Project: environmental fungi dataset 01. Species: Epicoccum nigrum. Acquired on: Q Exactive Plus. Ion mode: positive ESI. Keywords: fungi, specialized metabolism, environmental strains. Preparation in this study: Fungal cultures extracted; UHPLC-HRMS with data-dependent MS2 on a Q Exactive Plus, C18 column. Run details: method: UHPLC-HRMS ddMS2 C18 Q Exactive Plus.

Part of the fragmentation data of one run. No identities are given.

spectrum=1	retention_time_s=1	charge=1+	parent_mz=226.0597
                 Mass    Relative intensity
-------------------------------------------
               73.048                 0.032
               75.044                 0.019
               91.058                 0.045
              195.978                 0.017
              208.033                 0.021
              210.012                 0.094
              210.031                 0.092
              211.009                 0.061
              212.009                 0.347
              226.062                 1.000

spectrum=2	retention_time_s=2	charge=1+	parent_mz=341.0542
                 Mass    Relative intensity
-------------------------------------------
               61.011                 0.021
               73.048                 0.424
               91.058                 1.000
              268.978                 0.218
              285.010                 0.327
              324.987                 0.046
              341.054                 0.458

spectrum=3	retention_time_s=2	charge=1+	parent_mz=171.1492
                 Mass    Relative intensity
-------------------------------------------
               55.055                 0.122
               69.071                 0.061
               71.050                 0.012
               72.045                 0.551
               81.071                 0.015
               83.086                 0.181
               89.072                 0.564
               97.066                 0.014
               97.102                 0.018
              171.149                 1.000

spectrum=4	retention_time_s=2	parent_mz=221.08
                 Mass    Relative intensity
-------------------------------------------
               73.048                 0.515
               91.058                 1.000
              149.045                 0.057
              167.056                 0.146
              169.035                 0.117
              181.072                 0.081
              195.086                 0.064

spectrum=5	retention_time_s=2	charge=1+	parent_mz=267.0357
                 Mass    Relative intensity
-------------------------------------------
               73.048                 0.874
               91.058                 1.000
              124.880                 0.107
              227.022                 0.158
              229.001                 0.422
              240.946                 0.146
              252.983                 0.170

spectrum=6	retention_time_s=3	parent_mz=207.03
                 Mass    Relative intensity
-------------------------------------------
               73.048                 0.579
               91.058                 1.000
              151.024                 0.038
              169.035                 0.309
              171.014                 0.091
              191.000                 0.177
              192.980                 0.047
              196.976                 0.134
              198.992                 0.037
              207.032                 0.424

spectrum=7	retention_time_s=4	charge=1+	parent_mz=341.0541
                 Mass    Relative intensity
-------------------------------------------
               61.011                 0.031
               73.048                 0.362
               91.058                 1.000
               93.037                 0.029
              105.074                 0.024
              254.961                 0.022
              268.978                 0.212
              285.010                 0.376
              324.987                 0.032
              341.054                 0.439

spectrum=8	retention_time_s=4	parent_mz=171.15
                 Mass    Relative intensity
-------------------------------------------
               55.055                 0.124
               69.071                 0.060
               72.045                 0.581
               83.086                 0.179
               89.072                 0.667
               94.062                 0.015
              109.077                 0.014
              125.096                 0.014
              171.149                 1.000

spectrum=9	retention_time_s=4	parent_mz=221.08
                 Mass    Relative intensity
-------------------------------------------
               61.011                 0.034
               73.048                 0.515
               91.058                 1.000
              111.081                 0.034
              149.045                 0.050
              167.056                 0.184
              169.035                 0.107
              181.072                 0.089
              193.159                 0.021
              195.087                 0.049

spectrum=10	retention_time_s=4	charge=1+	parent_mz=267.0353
                 Mass    Relative intensity
-------------------------------------------
               73.047                 0.812
               91.058                 1.000
              135.958                 0.072
              137.047                 0.069
              164.032                 0.065
              223.027                 0.114
              225.044                 0.101
              227.023                 0.358
              229.002                 0.388
              252.984                 0.247

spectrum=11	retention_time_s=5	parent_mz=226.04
                 Mass    Relative intensity
-------------------------------------------
               73.048                 0.021
               91.058                 0.043
               92.062                 0.012
               93.055                 0.039
              208.032                 0.013
              210.012                 0.079
              210.030                 0.065
              211.009                 0.043
              212.009                 0.222
              226.043                 1.000

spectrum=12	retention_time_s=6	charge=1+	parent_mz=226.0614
                 Mass    Relative intensity
-------------------------------------------
               73.048                 0.027
               91.058                 0.061
               92.057                 0.028
               93.055                 0.032
              164.860                 0.017
              210.011                 0.096
              210.032                 0.118
              211.009                 0.035
              212.008                 0.313
              226.063                 1.000
